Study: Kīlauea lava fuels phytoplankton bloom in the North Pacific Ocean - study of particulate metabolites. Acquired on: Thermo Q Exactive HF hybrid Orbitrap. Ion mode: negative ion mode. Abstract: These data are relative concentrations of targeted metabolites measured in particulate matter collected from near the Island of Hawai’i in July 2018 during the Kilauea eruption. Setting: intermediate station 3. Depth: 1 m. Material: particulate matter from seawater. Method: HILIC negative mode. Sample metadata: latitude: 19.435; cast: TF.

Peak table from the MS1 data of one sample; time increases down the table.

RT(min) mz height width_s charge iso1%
12.22 60.9666 1.3e5 46 - -
12.22 211.7862 5.2e4 13 - -
12.23 60.9794 9.5e4 23 - -
12.23 134.9597 9.4e4 37 - -
12.25 314.8816 9.0e4 9 - -
12.25 175.0607 7.7e4 9 - -
12.25 168.8356 5.3e4 9 - -
12.25 78.9657 4.8e4 7 - -
12.27 148.9611 3.4e5 38 - -
12.27 222.9299 1.7e5 11 - -
12.27 174.0879 1.2e5 8 - -
12.27 240.8961 6.1e4 5 - -
12.27 112.9982 6.0e4 10 - -
12.30 188.0560 2.1e5 8 - -
12.30 131.0817 1.8e5 12 - -
12.30 101.0597 1.4e5 25 - -
12.30 188.9540 6.9e4 13 - -
12.31 106.0400 2.5e5 5 - -
12.31 145.0499 1.1e5 13 - -
12.31 134.0463 8.9e4 19 - -
12.31 174.9087 7.2e4 21 - -
12.33 61.1145 2.8e5 5 - -
12.33 128.0341 1.5e5 4 - -
12.33 77.9685 5.3e4 8 - -
12.35 114.9352 3.2e5 17 - -
12.35 117.9277 7.0e4 7 - -
12.35 272.8838 6.3e4 23 - -
12.36 267.0726 3.2e5 10 - -
12.36 110.9843 1.9e5 20 - -
12.36 228.0702 7.2e4 7 - -
12.38 203.9917 1.4e5 9 - -
12.38 275.9719 1.0e5 9 - -
12.38 423.0341 9.6e4 11 - -
12.38 336.8995 9.3e4 5 - -
12.38 241.9960 9.2e4 11 - -
12.38 312.9091 7.7e4 8 - -
12.39 158.0076 2.0e5 42 - -
12.39 61.0031 1.9e5 17 - -
12.39 516.0475 1.2e5 5 - -
12.39 227.7903 1.0e5 17 - -
12.39 205.9889 8.1e4 8 - -
12.41 353.0285 3.3e5 6 - -
12.41 170.9963 1.8e5 11 - -
12.41 500.0698 1.2e5 5 - -
12.41 538.0292 8.4e4 5 - -
12.41 387.0043 6.0e4 6 - -
12.41 221.9665 5.9e4 10 - -
12.41 239.1402 5.7e4 14 - -
12.41 129.0184 4.6e4 7 - -
12.42 61.1146 3.5e5 12 - -
12.42 315.0817 3.0e5 6 - -
12.42 186.0255 2.7e5 8 - -
12.42 337.0513 1.9e5 7 - -
12.42 488.1632 1.1e5 4 - -
12.42 371.0265 1.1e5 4 - -
12.42 243.0005 9.8e4 6 - -
12.42 204.0042 9.7e4 7 - -
12.42 320.0115 8.1e4 6 - -
12.44 114.9352 2.7e5 7 - -
12.44 78.9579 2.6e5 22 - -
12.44 168.0272 2.5e5 11 - -
12.44 219.9693 2.0e5 10 - -
12.44 229.9982 7.1e4 6 - -
12.45 215.0741 2.9e5 153 - -
12.45 194.9965 2.7e5 8 - -
12.45 499.2001 2.2e5 6 - -
12.45 147.0291 1.9e5 11 - -
12.45 421.0363 9.5e4 7 - -
12.47 434.0704 2.2e5 9 - -
12.47 416.1457 1.7e5 12 - -
12.47 259.9943 1.4e5 11 - -
12.47 355.1541 1.0e5 9 - -
12.47 259.0132 5.9e4 11 - -
12.47 111.0189 5.6e4 18 - -
12.49 399.1553 2.5e5 9 - -
12.49 432.0727 2.3e5 9 - -
12.50 377.0863 2.7e5 8 - -
12.50 379.0832 9.7e4 9 - -
12.50 223.7981 8.2e4 16 - -
12.50 72.9919 7.7e4 29 - -
12.52 390.1200 2.6e5 8 - -
12.52 195.8107 6.9e4 10 - -
12.54 106.0400 3.8e5 11 - -
12.54 341.1097 1.3e5 10 - -
12.54 375.1191 1.3e5 9 - -
12.54 268.9021 5.5e4 6 - -
12.55 61.0036 1.3e5 13 - -
12.55 132.0558 1.1e5 7 - -
12.55 375.1317 9.3e4 8 - -
12.55 134.9597 8.3e4 26 - -
12.57 114.9352 2.6e5 12 - -
12.57 138.8593 6.2e4 10 - -
12.58 61.0093 9.8e4 16 - -
12.58 60.9785 7.4e4 13 - -
12.60 160.0607 6.6e4 7 - -
12.61 98.0236 8.7e4 35 - -
12.61 103.0390 8.4e4 45 - -
12.61 233.1546 7.0e4 15 - -
12.63 60.9670 1.2e5 11 - -
12.63 60.9742 1.1e5 38 - -
